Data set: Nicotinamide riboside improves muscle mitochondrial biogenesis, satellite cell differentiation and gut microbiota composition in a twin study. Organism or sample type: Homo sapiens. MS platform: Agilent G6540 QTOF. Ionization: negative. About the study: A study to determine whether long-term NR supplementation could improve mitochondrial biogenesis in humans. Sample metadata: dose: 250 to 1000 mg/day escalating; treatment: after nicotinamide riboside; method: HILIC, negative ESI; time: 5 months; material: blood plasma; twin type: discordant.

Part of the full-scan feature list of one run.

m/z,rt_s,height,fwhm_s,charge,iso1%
236.981,285,8.2e2,9,-,-
318.986,286,1.0e3,17,-,-
394.985,286,9.6e2,21,-,-
622.994,286,8.2e2,9,-,-
680.999,287,8.9e2,8,-,-
350.991,287,1.1e3,17,-,-
514.998,287,1.0e3,36,-,-
580.998,287,9.6e2,13,-,-
306.995,287,9.6e2,15,-,-
706.999,287,9.1e2,5,-,-
522.998,287,8.5e2,12,-,-
500.995,287,8.1e2,15,-,-
344.983,288,1.3e3,7,-,-
230.987,288,9.5e2,21,-,-
432.993,288,9.0e2,10,-,-
370.996,288,8.2e2,3,-,-
550.993,288,8.6e2,8,-,-
423.001,289,1.1e3,17,-,-
700.995,289,8.4e2,15,-,-
646.856,289,8.1e2,11,-,-
505.002,290,1.1e3,8,-,-
506.991,290,9.3e2,10,-,-
334.992,290,8.8e2,18,-,-
590.992,290,8.4e2,19,-,-
408.993,290,1.0e3,17,-,-
555.001,290,9.3e2,24,-,-
508.990,291,1.0e3,25,-,-
476.988,291,8.9e2,18,-,-
612.999,292,1.0e3,17,-,-
418.990,292,9.7e2,8,-,-
324.993,292,9.1e2,15,-,-
654.995,293,9.4e2,20,-,-
470.997,293,8.4e2,5,-,-
376.990,293,1.3e3,21,-,-
705.001,294,9.0e2,15,-,-
328.990,294,8.7e2,6,-,-
406.991,294,8.2e2,9,-,-
332.997,295,9.1e2,19,-,-
304.991,295,8.2e2,4,-,-
400.996,296,1.0e3,59,-,-
379.002,296,8.7e2,6,-,-
324.987,297,1.0e3,5,-,-
374.990,298,1.1e3,10,-,-
470.993,298,9.8e2,7,-,-
565.000,298,9.6e2,12,-,-
339.002,298,9.2e2,7,-,-
701.007,298,8.5e2,20,-,-
444.987,299,8.9e2,9,-,-
426.989,299,8.3e2,20,-,-
368.986,299,8.1e2,3,-,-
650.990,299,8.6e2,4,-,-
300.992,300,1.2e3,4,-,-
592.993,300,9.4e2,21,-,-
634.993,300,8.5e2,11,-,-
382.997,300,8.2e2,21,-,-
458.991,301,1.1e3,15,-,-
424.992,301,9.3e2,7,-,-
486.998,301,8.8e2,12,-,-
296.996,301,8.7e2,12,-,-
584.996,301,8.5e2,6,-,-
572.993,301,1.2e3,21,-,-
450.993,301,1.0e3,14,-,-
496.995,301,9.0e2,8,-,-
462.998,301,8.8e2,16,-,-
498.997,301,8.3e2,6,-,-
643.000,301,8.3e2,16,-,-
442.995,301,8.2e2,22,-,-
434.990,301,8.0e2,5,-,-
304.989,302,9.7e2,4,-,-
587.001,302,9.4e2,22,-,-
226.996,302,9.3e2,7,-,-
418.990,302,9.1e2,8,-,-
336.992,302,8.9e2,4,-,-
670.992,302,8.9e2,4,-,-
434.995,302,8.9e2,21,-,-
713.004,302,8.5e2,23,-,-
326.993,302,1.3e3,8,-,-
388.990,302,8.6e2,14,-,-
505.006,302,8.1e2,4,-,-
394.991,303,8.2e2,3,-,-
452.924,304,9.0e2,13,-,-
134.865,304,8.9e2,21,-,-
412.998,305,8.8e2,4,-,-
524.998,306,8.2e2,25,-,-
438.993,306,1.2e3,21,-,-
464.999,306,8.8e2,6,-,-
316.985,307,8.3e2,10,-,-
364.991,307,8.2e2,4,-,-
410.990,307,9.5e2,8,-,-
426.991,307,8.5e2,5,-,-
420.997,308,8.9e2,24,-,-
295.063,309,1.1e3,4,-,-
372.997,309,9.9e2,10,-,-
603.000,309,9.7e2,21,-,-
530.997,309,9.7e2,21,-,-
426.985,309,9.4e2,15,-,-
512.994,309,9.4e2,11,-,-
510.997,309,8.4e2,17,-,-
526.999,309,8.3e2,4,-,-
476.994,309,1.0e3,6,-,-
538.994,309,8.8e2,32,-,-
394.985,310,1.3e3,26,-,-
376.987,310,1.0e3,6,-,-
687.000,310,8.7e2,13,-,-
450.993,310,1.0e3,3,-,-
555.003,310,9.7e2,16,-,-
348.996,310,9.1e2,4,-,-
436.997,310,8.8e2,13,-,-
320.996,310,8.8e2,9,-,-
786.996,310,8.8e2,10,-,-
470.999,310,8.5e2,14,-,-
404.991,310,8.0e2,9,-,-
454.998,311,1.2e3,35,-,-
280.985,311,1.1e3,15,-,-
291.006,311,1.0e3,8,-,-
350.996,311,8.6e2,7,-,-
440.997,312,1.3e3,53,-,-
296.997,312,1.2e3,7,-,-
523.000,312,1.1e3,18,-,-
292.989,312,1.0e3,13,-,-
212.990,312,9.5e2,6,-,-
415.003,312,8.9e2,12,-,-
488.996,312,8.9e2,17,-,-
209.005,312,8.6e2,6,-,-
278.988,312,8.1e2,8,-,-
494.986,312,9.8e2,14,-,-
466.998,312,9.3e2,16,-,-
496.999,312,8.7e2,10,-,-
596.997,312,8.5e2,10,-,-
446.997,312,8.3e2,33,-,-
717.008,312,8.2e2,4,-,-
432.999,313,9.3e2,24,-,-
679.001,313,9.1e2,30,-,-
485.001,313,9.0e2,39,-,-
444.984,313,1.0e3,9,-,-
252.991,313,9.3e2,7,-,-
423.005,313,8.9e2,5,-,-
493.000,313,8.2e2,20,-,-
274.995,314,1.3e3,7,-,-
408.993,314,1.2e3,46,-,-
534.996,314,1.0e3,40,-,-
622.992,314,1.0e3,6,-,-
562.998,314,9.7e2,25,-,-
362.990,314,9.6e2,7,-,-
629.004,314,9.5e2,24,-,-
791.010,314,9.2e2,9,-,-
324.990,314,8.3e2,4,-,-
436.995,315,1.2e3,20,-,-
490.997,315,1.1e3,35,-,-
582.999,315,1.1e3,22,-,-
428.995,315,1.0e3,13,-,-
794.957,315,1.0e3,6,-,-
406.999,315,1.0e3,9,-,-
450.997,315,1.0e3,24,-,-
544.988,315,1.0e3,13,-,-
312.991,315,1.0e3,9,-,-
502.993,315,9.5e2,14,-,-
208.985,315,9.0e2,20,-,-
388.995,315,9.0e2,13,-,-
498.996,315,9.0e2,10,-,-
569.005,315,8.7e2,16,-,-
506.999,315,8.6e2,23,-,-
284.996,315,8.6e2,17,-,-
797.003,315,8.3e2,42,-,-
399.001,315,8.3e2,13,-,-
482.996,315,1.0e3,41,-,-
600.998,315,9.7e2,15,-,-
462.994,315,9.6e2,6,-,-
354.996,315,9.5e2,10,-,-
759.001,315,9.4e2,6,-,-
417.000,315,9.4e2,19,-,-
461.000,315,8.9e2,18,-,-
206.989,315,8.9e2,12,-,-
528.998,315,8.4e2,31,-,-
779.005,315,8.3e2,16,-,-
518.997,315,8.2e2,11,-,-
704.996,315,8.1e2,10,-,-
384.992,316,9.8e2,10,-,-
474.992,316,9.3e2,31,-,-
314.994,316,8.7e2,12,-,-
631.000,316,8.6e2,13,-,-
594.988,316,8.4e2,4,-,-
663.006,316,8.3e2,7,-,-
422.999,317,1.2e3,31,-,-
418.995,317,1.1e3,36,-,-
576.999,317,9.7e2,12,-,-
382.994,317,9.1e2,6,-,-
464.997,317,9.1e2,18,-,-
480.993,317,8.9e2,13,-,-
571.005,317,8.7e2,9,-,-
913.009,317,8.2e2,11,-,-
558.992,317,8.1e2,16,-,-
350.992,317,1.2e3,10,-,-
567.006,317,1.1e3,10,-,-
532.998,317,9.7e2,11,-,-
650.996,317,9.4e2,13,-,-
352.991,317,8.8e2,9,-,-
599.002,317,8.8e2,25,-,-
669.000,317,8.4e2,32,-,-
432.996,318,1.1e3,18,-,-
